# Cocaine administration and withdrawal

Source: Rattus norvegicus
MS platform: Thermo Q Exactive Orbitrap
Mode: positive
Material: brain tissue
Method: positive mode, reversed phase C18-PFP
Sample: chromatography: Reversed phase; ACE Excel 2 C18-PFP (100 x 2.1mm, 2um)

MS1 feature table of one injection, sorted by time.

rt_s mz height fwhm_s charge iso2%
175 976.9 2.3e4 6 - -
175 648.1 8.5e4 4 1 20
175 740.1 8.4e4 2 - -
175 747.7 7.3e4 2 - -
175 851.2 4.9e4 4 - -
175 882.9 4.4e4 3 - -
175 788.9 3.6e4 1 1 -
175 736.4 3.3e4 2 1 -
175 845.9 3.3e4 2 - -
175 970.7 3.0e4 3 - -
175 932.3 2.7e4 4 - -
175 730.5 2.5e4 9 - -
175 969.8 2.5e4 2 - -
175 949.0 2.4e4 6 1 -
176 648.6 9.2e4 3 - -
176 752.6 6.9e4 2 - -
176 748.4 6.5e4 4 - -
176 210.0 6.2e4 14 - -
176 704.4 6.0e4 3 - -
176 883.3 5.3e4 4 - -
176 713.9 3.9e4 9 - -
176 712.7 3.6e4 3 - -
176 233.2 3.4e4 4 - -
176 893.1 3.1e4 5 1 -
176 738.8 3.1e4 5 - -
176 672.0 3.0e4 4 - -
176 745.9 2.9e4 3 - -
176 699.6 2.9e4 2 - -
176 943.1 2.9e4 3 1 -
176 193.2 2.5e4 9 - -
176 740.7 6.6e4 3 - -
176 917.8 6.4e4 2 - -
176 816.2 5.9e4 2 - -
176 762.3 5.8e4 3 1 -
176 640.1 4.6e4 5 - -
176 706.0 4.5e4 4 - -
176 605.4 4.4e4 4 - -
176 713.2 3.9e4 5 - -
176 733.2 3.7e4 3 - -
176 415.3 3.5e4 2 - -
